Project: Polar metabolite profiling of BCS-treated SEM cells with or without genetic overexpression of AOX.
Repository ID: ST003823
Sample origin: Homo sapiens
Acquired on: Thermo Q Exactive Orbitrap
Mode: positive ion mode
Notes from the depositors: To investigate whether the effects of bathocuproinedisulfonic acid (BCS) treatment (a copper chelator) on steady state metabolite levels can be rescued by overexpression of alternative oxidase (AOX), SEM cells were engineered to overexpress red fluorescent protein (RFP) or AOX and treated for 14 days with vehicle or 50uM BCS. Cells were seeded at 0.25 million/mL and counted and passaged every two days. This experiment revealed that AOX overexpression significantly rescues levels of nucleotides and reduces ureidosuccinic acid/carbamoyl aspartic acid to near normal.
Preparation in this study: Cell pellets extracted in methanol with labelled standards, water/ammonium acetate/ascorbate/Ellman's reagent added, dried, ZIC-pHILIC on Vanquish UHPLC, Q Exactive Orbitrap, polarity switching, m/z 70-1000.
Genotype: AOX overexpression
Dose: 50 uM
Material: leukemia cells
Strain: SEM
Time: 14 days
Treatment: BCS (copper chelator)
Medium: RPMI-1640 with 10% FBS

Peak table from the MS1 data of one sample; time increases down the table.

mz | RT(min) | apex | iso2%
321.025 | 9.04 | 7.1e4 | -
759.211 | 9.04 | 5.8e4 | -
333.101 | 9.07 | 2.5e5 | -
258.519 | 9.07 | 2.1e5 | -
470.075 | 9.07 | 1.4e5 | -
504.552 | 9.07 | 1.2e5 | -
476.068 | 9.07 | 1.1e5 | -
370.095 | 9.07 | 1.1e5 | -
562.097 | 9.07 | 1.0e5 | -
203.035 | 9.07 | 8.5e4 | -
131.034 | 9.07 | 7.8e4 | -
374.128 | 9.09 | 3.3e5 | -
240.047 | 9.09 | 2.2e5 | -
500.054 | 9.09 | 2.1e5 | -
177.032 | 9.09 | 2.1e5 | -
310.039 | 9.09 | 2.0e5 | -
248.034 | 9.09 | 1.7e5 | -
182.057 | 9.09 | 1.7e5 | -
278.086 | 9.09 | 1.5e5 | -
393.080 | 9.09 | 1.5e5 | -
111.026 | 9.09 | 1.2e5 | -
417.007 | 9.09 | 7.9e4 | -
435.018 | 9.12 | 4.5e5 | -
200.024 | 9.12 | 4.3e5 | -
430.062 | 9.12 | 4.0e5 | -
395.024 | 9.12 | 3.0e5 | -
130.042 | 9.12 | 2.9e5 | -
97.028 | 9.12 | 2.7e5 | -
85.047 | 9.12 | 2.0e5 | -
115.039 | 9.12 | 1.8e5 | -
112.039 | 9.12 | 1.7e5 | -
588.083 | 9.12 | 1.4e5 | -
171.054 | 9.12 | 1.3e5 | -
227.102 | 9.12 | 1.1e5 | -
294.044 | 9.12 | 1.0e5 | -
393.289 | 9.12 | 1.0e5 | -
207.047 | 9.12 | 1.0e5 | -
176.055 | 9.12 | 9.7e4 | -
329.143 | 9.12 | 9.1e4 | -
177.101 | 9.12 | 6.6e4 | -
363.060 | 9.14 | 4.0e5 | -
738.128 | 9.14 | 1.8e5 | -
229.117 | 9.14 | 1.7e5 | -
80.049 | 9.14 | 1.5e5 | -
566.057 | 9.14 | 1.2e5 | -
338.093 | 9.14 | 1.2e5 | -
327.076 | 9.14 | 1.1e5 | -
508.037 | 9.14 | 9.9e4 | -
307.064 | 9.14 | 7.2e4 | -
413.036 | 9.17 | 3.2e5 | -
130.035 | 9.17 | 2.3e5 | -
130.063 | 9.17 | 2.3e5 | -
130.065 | 9.17 | 1.9e5 | -
147.058 | 9.17 | 1.8e5 | -
218.995 | 9.17 | 1.6e5 | -
147.095 | 9.17 | 1.3e5 | -
371.313 | 9.17 | 1.3e5 | -
154.049 | 9.17 | 1.2e5 | -
316.058 | 9.17 | 1.2e5 | -
554.111 | 9.17 | 1.1e5 | -
85.052 | 9.19 | 3.2e5 | -
280.161 | 9.19 | 1.1e5 | -
439.032 | 9.19 | 1.1e5 | -
75.031 | 9.19 | 9.9e4 | -
124.039 | 9.19 | 9.5e4 | -
173.092 | 9.19 | 9.4e4 | -
258.071 | 9.19 | 9.4e4 | -
278.001 | 9.19 | 8.7e4 | -
238.009 | 9.19 | 6.9e4 | -
141.091 | 9.19 | 6.0e4 | -
158.153 | 9.22 | 4.3e5 | -
367.003 | 9.22 | 4.2e5 | -
364.054 | 9.22 | 3.8e5 | -
375.051 | 9.22 | 3.0e5 | -
552.075 | 9.22 | 2.3e5 | -
276.039 | 9.22 | 1.9e5 | -
258.054 | 9.22 | 1.7e5 | -
376.066 | 9.22 | 1.7e5 | -
386.091 | 9.22 | 1.6e5 | -
391.045 | 9.22 | 1.6e5 | -
249.107 | 9.22 | 1.5e5 | -
436.020 | 9.22 | 1.5e5 | -
155.106 | 9.22 | 1.2e5 | -
203.066 | 9.22 | 1.0e5 | -
152.128 | 9.22 | 1.0e5 | -
431.065 | 9.22 | 9.3e4 | -
372.042 | 9.24 | 4.1e5 | -
220.081 | 9.24 | 3.5e5 | -
742.088 | 9.24 | 3.1e5 | -
542.068 | 9.24 | 1.8e5 | -
200.068 | 9.24 | 1.8e5 | -
431.560 | 9.24 | 1.5e5 | -
232.081 | 9.24 | 1.5e5 | -
115.094 | 9.24 | 1.4e5 | -
212.089 | 9.24 | 1.3e5 | -
377.026 | 9.24 | 1.3e5 | -
507.124 | 9.24 | 1.3e5 | -
117.091 | 9.24 | 8.8e4 | -
559.069 | 9.24 | 7.6e4 | -
71.085 | 9.24 | 7.1e4 | -
72.044 | 9.24 | 4.9e4 | -
73.789 | 9.26 | 3.3e5 | -
847.126 | 9.26 | 2.5e5 | -
133.100 | 9.26 | 1.6e5 | -
424.568 | 9.26 | 1.1e5 | -
73.788 | 9.26 | 1.1e5 | -
259.092 | 9.26 | 1.1e5 | -
252.996 | 9.26 | 1.0e5 | -
73.901 | 9.26 | 8.3e4 | -
288.021 | 9.26 | 8.1e4 | -
567.050 | 9.29 | 4.3e5 | -
376.037 | 9.29 | 3.7e5 | -
190.118 | 9.29 | 2.1e5 | -
178.122 | 9.29 | 2.0e5 | -
150.026 | 9.29 | 1.8e5 | -
560.054 | 9.29 | 1.6e5 | -
130.090 | 9.29 | 1.3e5 | -
323.015 | 9.29 | 1.2e5 | -
360.148 | 9.29 | 1.2e5 | -
570.071 | 9.29 | 1.0e5 | -
167.033 | 9.29 | 8.5e4 | -
434.332 | 9.29 | 7.1e4 | -
73.028 | 9.29 | 6.2e4 | -
233.045 | 9.29 | 5.4e4 | -
391.016 | 9.31 | 3.7e5 | -
416.065 | 9.31 | 3.5e5 | -
157.060 | 9.31 | 2.8e5 | -
523.571 | 9.31 | 2.6e5 | -
368.047 | 9.31 | 2.2e5 | -
70.028 | 9.31 | 2.0e5 | -
483.107 | 9.31 | 1.8e5 | -
292.972 | 9.31 | 1.6e5 | -
410.071 | 9.31 | 1.5e5 | -
593.039 | 9.31 | 1.5e5 | -
235.633 | 9.31 | 1.5e5 | -
98.023 | 9.31 | 1.4e5 | -
339.025 | 9.31 | 1.1e5 | -
169.085 | 9.31 | 9.9e4 | -
157.133 | 9.31 | 8.9e4 | -
553.072 | 9.31 | 8.8e4 | -
492.113 | 9.34 | 4.9e5 | -
301.113 | 9.34 | 2.8e5 | -
317.077 | 9.34 | 1.8e5 | -
686.090 | 9.34 | 1.4e5 | -
550.065 | 9.34 | 1.0e5 | -
571.084 | 9.34 | 6.5e4 | -
452.319 | 9.34 | 6.2e4 | -
125.107 | 9.34 | 5.4e4 | -
133.065 | 9.36 | 4.7e5 | -
155.042 | 9.36 | 3.6e5 | -
365.103 | 9.36 | 3.0e5 | -
333.106 | 9.36 | 2.3e5 | -
323.143 | 9.36 | 1.9e5 | -
189.087 | 9.36 | 1.8e5 | -
263.087 | 9.36 | 1.7e5 | -
333.101 | 9.36 | 1.7e5 | -
566.058 | 9.36 | 1.4e5 | -
439.032 | 9.36 | 8.9e4 | -
200.037 | 9.36 | 8.1e4 | -
339.343 | 9.36 | 7.6e4 | -
185.117 | 9.36 | 6.7e4 | -
178.159 | 9.36 | 5.4e4 | -
261.242 | 9.36 | 5.1e4 | -
461.015 | 9.39 | 3.8e5 | -
234.076 | 9.39 | 3.0e5 | -
693.128 | 9.39 | 2.8e5 | -
417.042 | 9.39 | 1.6e5 | -
177.087 | 9.39 | 1.6e5 | -
84.043 | 9.39 | 1.4e5 | -
457.156 | 9.39 | 8.8e4 | -
456.059 | 9.39 | 8.5e4 | -
329.046 | 9.39 | 7.6e4 | -
277.200 | 9.39 | 5.9e4 | -
473.117 | 9.41 | 4.8e5 | -
263.073 | 9.41 | 3.7e5 | -
134.044 | 9.41 | 3.2e5 | -
281.061 | 9.41 | 2.5e5 | -
301.052 | 9.41 | 1.8e5 | -
184.073 | 9.41 | 1.8e5 | -
233.026 | 9.41 | 1.8e5 | -
255.058 | 9.41 | 1.7e5 | -
450.103 | 9.41 | 1.5e5 | -
101.016 | 9.41 | 1.3e5 | -
219.995 | 9.41 | 1.0e5 | -
231.010 | 9.41 | 8.7e4 | -
460.018 | 9.41 | 8.6e4 | -
274.103 | 9.41 | 8.4e4 | -
645.029 | 9.41 | 7.4e4 | -
263.002 | 9.41 | 6.4e4 | -
250.091 | 9.41 | 6.3e4 | -
144.065 | 9.44 | 3.9e5 | -
298.038 | 9.44 | 1.3e5 | -
96.044 | 9.44 | 1.0e5 | -
364.103 | 9.44 | 8.9e4 | -
380.970 | 9.44 | 7.3e4 | -
304.112 | 9.44 | 7.2e4 | -
544.174 | 9.44 | 6.6e4 | -
291.068 | 9.44 | 6.1e4 | -
427.097 | 9.44 | 6.1e4 | -
160.060 | 9.44 | 5.6e4 | -
